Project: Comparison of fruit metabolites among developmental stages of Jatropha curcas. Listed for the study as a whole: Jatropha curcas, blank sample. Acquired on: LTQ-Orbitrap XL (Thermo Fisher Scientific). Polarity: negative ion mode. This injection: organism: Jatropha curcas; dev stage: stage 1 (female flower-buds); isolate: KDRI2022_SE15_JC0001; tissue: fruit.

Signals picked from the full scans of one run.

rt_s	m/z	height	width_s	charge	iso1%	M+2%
1321	1162.151	3.2e5	8	2	116	-
1321	643.605	3.0e5	9	2	47	-
1321	946.099	2.2e5	8	2	100	-
1321	487.039	2.0e5	9	-	-	-
1323	935.078	1.2e6	13	1	44	10
1323	391.160	1.0e6	8	1	17	-
1323	692.093	7.9e5	9	2	72	-
1323	509.223	7.3e5	16	1	24	-
1323	1385.193	5.1e5	11	1	72	29
1323	1101.068	4.0e5	13	1	62	-
1323	458.030	2.0e5	8	-	-	-
1324	511.108	9.6e5	6	1	23	-
1324	1169.141	3.2e5	8	2	115	-
1324	989.065	3.0e5	8	1	40	15
1324	559.035	2.4e5	8	-	-	-
1324	453.038	2.1e5	6	2	32	-
1324	1153.146	1.6e5	8	2	123	-
1326	1385.695	2.5e5	15	2	143	-
1326	431.084	2.3e5	26	-	-	-
1326	943.213	1.7e5	11	1	38	-
1326	683.254	1.7e5	8	-	-	-
1327	908.146	5.4e5	18	2	106	-
1329	1340.249	6.9e5	8	2	108	-
1329	449.108	5.3e5	10	1	26	-
1329	341.066	4.9e5	12	1	18	-
1329	431.108	3.9e5	15	1	18	-
1329	881.213	3.1e5	7	1	32	-
1329	431.080	1.8e5	21	-	-	-
1331	311.056	1.2e6	13	1	16	-
1331	1124.198	5.4e5	13	2	129	-
1331	1083.172	2.4e5	12	1	57	57
1331	900.182	1.7e5	10	-	-	-
1331	1037.756	1.4e5	8	2	110	-
1332	1212.312	4.0e5	12	1	58	-
1332	521.093	1.7e5	15	-	-	-
1332	927.349	1.4e5	8	1	40	-
1334	441.197	6.0e5	10	1	22	-
1334	925.203	5.2e5	8	1	34	-
1334	541.249	4.5e5	13	1	23	-
1336	1117.100	1.4e5	21	1	66	-
1336	963.072	1.4e5	10	1	49	-
1337	981.083	5.6e5	14	1	51	-
1337	467.537	2.4e5	14	-	-	-
1337	475.051	2.1e5	12	2	29	-
1339	1165.084	3.7e5	25	1	69	39
1339	951.073	3.2e5	56	-	-	-
1339	1119.079	2.2e5	14	1	67	-
1339	559.035	1.9e5	12	2	70	-
1339	433.113	1.4e5	8	-	-	-
1341	261.134	2.6e5	34	-	-	-
1341	243.123	1.6e5	32	-	-	-
1343	543.040	8.1e5	31	2	51	-
1343	395.192	3.1e5	10	1	14	-
1343	443.168	2.7e5	9	-	-	-
1343	377.181	2.6e5	9	-	-	-
1343	627.160	2.3e5	9	-	-	-
1344	407.192	8.5e5	9	1	15	-
1344	550.030	4.8e5	9	2	48	-
1344	601.119	3.3e5	10	1	28	-
1344	756.300	3.2e5	9	1	40	-
1344	393.046	3.1e5	24	2	42	-
1344	587.151	2.9e5	15	1	30	-
1344	541.025	1.5e5	9	2	57	-
1346	570.067	3.6e5	17	-	-	-
1348	879.197	4.5e5	9	1	38	15
1348	206.082	1.7e5	10	-	-	-
1349	796.201	8.3e5	12	1	42	8
1349	979.343	5.8e5	8	1	57	-
1349	861.244	4.5e5	8	1	44	-
1349	510.088	2.4e5	12	1	31	-
1349	1343.291	1.4e5	7	1	85	-
1351	911.187	1.2e6	7	1	45	14
1351	483.069	6.9e5	12	1	26	26
1351	667.061	5.5e5	12	1	30	55
1351	1133.094	1.5e5	31	-	-	-
1351	762.254	1.4e5	10	-	-	-
1351	877.239	1.4e5	7	-	-	-
1353	335.040	3.7e5	10	-	-	-
1353	435.129	3.4e5	10	1	28	-
1353	755.181	3.4e5	10	1	50	-
1353	812.196	2.8e5	8	1	44	-
1353	499.064	2.8e5	7	-	-	-
1353	477.066	2.5e5	10	-	-	-
1353	927.182	2.3e5	7	-	-	-
1353	683.056	1.9e5	7	-	-	-
1354	1179.099	9.8e5	9	1	48	24
1354	431.155	4.5e5	9	-	-	-
1354	461.108	3.4e5	9	1	32	-
1354	393.176	3.0e5	9	-	-	-
1354	725.171	2.1e5	7	-	-	-
1356	1141.120	5.8e5	10	1	52	17
1356	623.160	2.9e5	9	1	28	-
1356	201.113	2.0e5	14	-	-	-
1356	629.040	1.6e5	10	2	53	-
1356	227.129	1.6e5	10	-	-	-
1358	511.108	8.5e5	9	1	19	-
1358	1101.570	1.7e5	38	-	-	-
1360	377.181	2.6e5	9	-	-	-
1361	395.192	3.8e5	9	-	-	-
1361	744.300	1.7e5	10	1	46	-
1361	574.155	1.4e5	9	-	-	-
1363	523.108	5.7e5	10	1	19	-
1363	169.014	5.2e5	17	1	10	-
1363	513.079	4.9e5	10	1	20	30
1363	826.212	4.4e5	10	1	43	-
1363	790.191	4.0e5	9	1	45	-
1363	979.068	3.3e5	12	1	46	-
1363	697.072	2.7e5	10	1	36	55
1363	639.075	2.6e5	9	-	-	-
1363	919.192	2.3e5	7	1	57	-
1363	661.051	2.3e5	10	1	33	74
1363	540.098	1.6e5	10	-	-	-
1363	883.170	1.5e5	9	-	-	-
1365	539.233	2.3e5	16	1	21	-
1365	1015.125	2.3e5	22	-	-	-
1365	289.071	1.5e5	12	-	-	-
1365	504.077	1.4e5	10	-	-	-
1366	447.186	6.3e5	9	1	17	-
1366	489.030	1.6e5	12	2	40	-
1366	541.249	1.4e5	12	1	28	-
1368	299.048	1.1e6	9	2	22	-
1368	491.082	7.7e5	9	1	28	-
1368	1365.598	3.3e5	9	1	69	36
1368	173.082	2.2e5	10	-	-	-
1368	952.077	1.5e5	53	-	-	-
1368	481.170	1.5e5	7	-	-	-
1370	663.119	1.1e6	9	1	24	8
1370	585.123	4.4e5	9	1	35	-
1370	609.145	3.0e5	12	1	33	-
1370	357.118	2.1e5	10	-	-	-
1370	705.298	2.0e5	9	-	-	-
1370	655.150	1.5e5	10	-	-	-
1372	629.113	7.0e5	10	1	42	-
1372	474.043	6.9e5	12	2	64	-
1372	379.030	4.0e5	10	1	18	-
1372	916.280	3.0e5	9	1	31	-
1372	571.144	2.2e5	9	1	33	-
1372	577.191	2.1e5	10	1	35	-
1372	549.254	1.9e5	10	1	32	-
1372	1135.349	1.6e5	5	-	-	-
1372	619.085	1.5e5	9	-	-	-
1372	932.217	1.4e5	7	-	-	-
1372	1016.128	1.4e5	31	1	29	-
1373	1091.120	3.4e5	15	1	53	23
1373	755.181	2.9e5	9	1	33	-
1373	603.147	2.7e5	9	1	30	31
1373	483.048	2.6e5	14	2	54	-
1373	577.082	1.5e5	9	-	-	-
1375	967.104	1.1e6	20	1	42	14
1375	552.046	4.8e5	50	2	56	-
1375	545.186	3.0e5	9	1	21	-
1375	435.186	2.7e5	10	-	-	-
1375	1187.140	1.9e5	50	-	-	-
1375	593.066	1.7e5	15	2	54	-
1375	953.124	1.5e5	7	1	32	-
1377	593.280	1.9e5	14	1	28	-
1379	561.139	9.1e5	9	1	32	6
1379	315.087	4.7e5	9	-	-	-
1379	784.238	3.8e5	9	1	34	-
1379	749.098	3.4e5	12	1	32	-
1379	481.134	3.2e5	10	1	23	-
1379	471.105	2.7e5	10	-	-	-
1379	595.296	2.6e5	9	1	25	-
1379	201.113	2.2e5	12	-	-	-
1379	594.248	2.2e5	12	1	25	-
1379	395.191	2.0e5	9	-	-	-
1379	655.098	1.8e5	9	1	32	68
1379	345.097	1.7e5	10	-	-	-
1379	981.083	1.7e5	17	-	-	-
1379	577.286	1.5e5	9	1	23	-
1380	737.134	1.2e6	9	1	32	-
1380	633.108	8.5e5	10	1	31	-
1380	567.207	3.9e5	9	1	23	-
1380	479.249	3.5e5	10	1	24	-
1380	227.129	2.1e5	15	-	-	-
1382	399.129	4.7e5	9	1	19	-
1382	905.010	2.6e5	8	1	60	-
1382	713.265	1.5e5	8	1	61	-
1384	839.130	5.6e5	7	1	43	-
1384	1207.016	2.0e5	8	2	88	-
1384	1056.514	1.6e5	8	-	-	-
1384	1269.110	1.6e5	10	1	44	-
1385	801.114	5.8e5	15	1	42	-
1385	625.176	4.8e5	5	-	-	-
1385	579.170	4.1e5	7	1	25	-
1385	300.993	2.7e5	10	-	-	-
1385	319.082	1.7e5	8	-	-	-
1385	901.109	1.4e5	14	1	48	-
1387	821.192	1.8e5	7	-	-	-
1387	868.296	1.5e5	10	-	-	-
1389	599.103	9.4e5	10	1	30	-
1389	507.113	9.2e5	10	1	26	-
1389	519.186	6.1e5	10	1	30	-
1389	287.077	2.4e5	13	-	-	-
1389	1181.166	2.2e5	8	1	60	-
1389	357.134	1.5e5	8	-	-	-
1390	867.234	1.1e6	10	1	42	13
1390	167.035	9.1e5	13	1	8	-
1390	313.071	6.4e5	13	1	16	-
1390	751.114	6.3e5	11	1	34	10
1390	782.222	3.9e5	16	1	42	-
1390	197.045	3.5e5	13	-	-	-
1390	1457.324	2.3e5	8	1	90	-
1390	343.082	1.9e5	11	-	-	-
1392	883.229	1.0e6	10	1	54	13
1392	926.264	8.9e5	11	1	42	13
1392	577.657	7.0e5	6	-	-	-
1392	1027.270	5.8e5	8	1	53	18
1392	866.236	4.9e5	6	2	100	-
1392	797.124	4.7e5	11	1	41	58
1392	600.158	4.6e5	8	2	53	-
1392	798.217	4.1e5	11	1	40	-
1392	1201.323	3.8e5	8	1	65	29
1392	728.158	3.7e5	10	2	79	-
1392	485.085	3.6e5	11	1	19	34
1392	802.213	3.4e5	6	2	68	-
1392	1017.239	3.1e5	6	2	82	-
1392	1155.317	3.0e5	8	1	109	-
1392	1073.276	2.4e5	6	1	59	21
1392	899.223	1.5e5	8	-	-	-
1393	613.132	4.3e5	11	1	28	35
1393	669.077	3.5e5	8	1	33	53
1393	536.227	2.8e5	15	-	-	-
1395	475.217	3.7e5	10	1	24	-
1395	539.056	2.2e5	11	2	50	-
1395	1079.119	1.5e5	13	1	60	30
1397	1137.264	1.7e5	7	1	73	36
1397	585.123	1.6e5	10	1	32	-
1397	449.053	1.5e5	7	-	-	-
1398	217.108	4.3e5	8	-	-	-
1398	394.971	3.3e5	10	1	15	-
1398	393.176	3.0e5	10	1	22	-
1398	641.113	2.7e5	8	1	31	-
1398	601.118	1.6e5	8	-	-	-
1400	603.098	6.5e5	10	1	27	-
1400	545.129	5.5e5	8	1	28	-
1400	1129.062	4.8e5	19	1	45	24
1400	482.040	3.5e5	14	2	59	-
1400	599.238	2.1e5	7	-	-	-
1400	455.212	2.1e5	7	-	-	-
1402	983.099	9.0e5	14	1	43	16
1402	849.202	6.5e5	9	1	50	15
1402	1161.089	6.4e5	14	1	43	17
1402	491.046	5.3e5	12	2	39	-
1402	564.027	2.6e5	21	2	63	-
1402	479.249	2.5e5	12	1	29	-
1402	435.223	1.7e5	9	-	-	-
1403	580.040	2.7e5	14	2	45	-
1403	365.145	2.4e5	9	-	-	-
1403	1091.120	2.0e5	26	1	57	-
1403	965.087	1.5e5	14	1	49	-
1403	227.128	1.4e5	19	-	-	-
1405	826.212	3.2e5	10	1	60	11
1405	697.072	2.2e5	9	1	32	67
1405	955.213	1.8e5	7	-	-	-
1405	513.079	1.7e5	9	-	-	-
1405	523.108	1.5e5	9	-	-	-
1405	595.202	1.4e5	12	-	-	-
1407	629.113	7.2e5	9	1	40	7
1407	779.108	2.6e5	10	1	32	-
1409	549.217	3.3e5	10	-	-	-
1409	477.233	3.1e5	10	1	36	-
1409	585.087	2.4e5	14	-	-	-
1409	741.093	1.6e5	10	1	29	-
1410	755.108	4.6e5	9	1	34	-
1410	545.056	3.0e5	28	2	65	-
1410	577.191	1.6e5	10	1	41	-
1412	452.048	3.1e5	16	2	51	-
1412	519.207	1.5e5	10	-	-	-
1414	377.181	8.2e5	11	1	18	-
1414	567.228	2.1e5	9	-	-	-
1414	405.176	1.5e5	11	-	-	-
1416	689.134	8.7e5	9	1	33	9
1416	474.043	5.5e5	11	2	47	-
1416	393.176	1.7e5	12	-	-	-
1416	377.160	1.5e5	7	-	-	-
1416	631.165	1.5e5	9	-	-	-
1417	483.048	2.3e5	10	2	44	-
1417	713.265	1.5e5	7	-	-	-
1419	641.113	4.5e5	9	1	32	-
1419	687.119	1.5e5	10	1	34	-
1421	431.097	5.4e5	14	1	20	-
1421	633.108	2.4e5	9	-	-	-
1421	355.103	2.1e5	10	-	-	-
1423	143.071	2.0e5	12	-	-	-
1423	245.139	2.0e5	10	-	-	-
1423	307.085	1.7e5	8	-	-	-
1423	955.212	1.4e5	7	1	42	-
1423	303.108	1.4e5	8	-	-	-
1424	483.069	6.7e5	8	1	22	23
1424	667.061	5.0e5	10	1	36	72
1424	493.098	1.9e5	10	1	20	-
1424	585.124	1.5e5	15	1	33	-
1426	417.212	1.2e6	8	1	17	-
1426	796.201	9.9e5	10	1	38	9
1426	749.098	5.7e5	10	1	37	10
1426	659.124	3.4e5	10	1	38	-
1426	284.032	2.2e5	8	-	-	-
1426	510.088	1.9e5	10	-	-	-
1426	565.191	1.8e5	12	-	-	-
1428	475.217	3.7e5	8	1	19	-
1428	1021.224	2.9e5	8	1	43	-
1428	601.155	2.8e5	8	1	37	-
1428	435.129	2.5e5	10	1	25	-
1428	593.280	2.2e5	8	-	-	-
1428	625.212	1.4e5	10	1	48	-
1429	699.095	3.6e5	12	1	37	33
1429	709.124	2.4e5	10	1	21	-
1431	409.207	8.7e5	9	1	17	-
1431	449.108	3.9e5	9	1	27	-
1431	279.090	2.5e5	10	-	-	-
1431	461.238	1.4e5	10	-	-	-
1433	758.316	3.9e5	9	1	32	-
1433	445.184	3.9e5	7	-	-	-
1433	629.113	3.8e5	12	1	37	-
1433	629.176	3.2e5	9	-	-	-
1433	497.165	1.5e5	9	-	-	-
1434	439.066	3.4e5	11	1	20	-
1436	451.040	1.2e6	16	2	37	-
1436	460.045	5.3e5	16	2	41	-
1436	261.134	2.3e5	9	-	-	-
1438	163.040	4.8e5	11	1	6	-
1440	287.149	3.9e5	9	1	14	-
1440	903.087	1.9e5	14	1	36	-
1440	907.119	1.9e5	11	1	44	-
1440	271.061	1.7e5	11	-	-	-
1440	957.074	1.6e5	14	1	45	35
1441	479.118	7.1e5	9	1	25	-
1441	433.113	5.4e5	9	1	20	-
1441	403.160	2.9e5	19	1	17	-
1441	738.087	1.8e5	11	2	63	-
1441	295.061	1.6e5	9	-	-	-
1441	453.056	1.4e5	9	2	60	-
1443	427.160	5.8e5	9	1	18	-
1443	541.191	2.4e5	12	1	40	-
1443	764.211	2.3e5	9	1	48	-
1443	609.123	2.1e5	9	1	23	-
1443	483.048	1.8e5	9	2	32	-
1443	635.072	1.6e5	7	-	-	-
1443	563.118	1.4e5	11	-	-	-
1445	758.316	6.8e5	9	1	35	7
1445	445.184	5.4e5	9	1	22	34
1445	450.993	4.9e5	14	1	19	-
1445	629.176	4.2e5	9	1	27	64
1445	463.254	3.2e5	11	1	27	-
1445	951.109	2.1e5	14	1	50	-
1445	733.103	1.5e5	12	-	-	-
1447	929.367	2.0e5	9	1	37	-
1447	780.206	1.9e5	11	1	51	-
1447	625.213	1.5e5	7	-	-	-
1448	449.108	1.1e6	9	1	19	-
1448	580.040	3.6e5	11	2	47	-
1448	495.113	1.5e5	9	-	-	-
1450	617.113	1.1e6	9	1	30	-
1450	1161.088	5.6e5	12	1	49	19
1452	861.186	3.1e5	9	1	54	-
1452	303.144	2.4e5	9	-	-	-
1452	754.124	2.3e5	9	1	28	-
1452	355.103	2.1e5	9	-	-	-
1452	347.134	2.1e5	9	-	-	-
1452	671.087	1.4e5	9	-	-	-
1452	257.139	1.4e5	11	-	-	-
1452	398.036	1.4e5	11	-	-	-
1454	489.030	4.5e5	10	2	36	-
1454	527.189	3.6e5	9	-	-	-
1454	419.191	1.9e5	10	1	23	-
1454	477.233	1.5e5	9	-	-	-
1456	493.098	1.5e5	14	-	-	-
1457	741.223	4.1e5	7	1	33	-
1457	133.014	2.8e5	31	-	-	-
1459	349.056	8.5e5	10	1	16	-
1459	652.159	5.5e5	12	1	36	-
1459	125.024	3.4e5	12	-	-	-
1459	523.019	3.3e5	12	1	24	66
1459	261.134	2.1e5	12	-	-	-
1459	433.113	1.7e5	10	-	-	-
1459	1235.501	1.7e5	10	1	63	26
1459	853.276	1.6e5	9	1	49	-
1459	707.182	1.6e5	8	1	41	-
1459	339.027	1.5e5	12	-	-	-
1459	405.189	1.4e5	7	-	-	-
1459	451.181	1.4e5	12	-	-	-
1461	468.171	8.6e5	10	1	17	-
1461	665.244	7.1e5	10	1	33	-
1461	101.024	4.1e5	117	-	-	-
1461	607.108	2.9e5	8	1	35	-
1461	585.239	2.2e5	10	1	20	-
1461	285.040	1.8e5	12	-	-	-
1461	366.046	1.8e5	14	-	-	-
1461	495.171	1.4e5	7	-	-	-
1462	989.291	2.1e5	7	1	70	-
1462	849.202	1.7e5	10	1	48	-
1464	723.170	2.1e5	9	1	40	-
1466	529.191	4.9e5	9	1	26	-
1466	461.238	3.0e5	14	1	21	-
1466	575.118	2.1e5	9	1	30	-
1467	481.134	6.5e5	9	1	18	-
1467	435.129	2.3e5	7	-	-	-
1469	377.051	1.0e6	9	2	29	-
1469	523.238	3.5e5	9	1	21	-
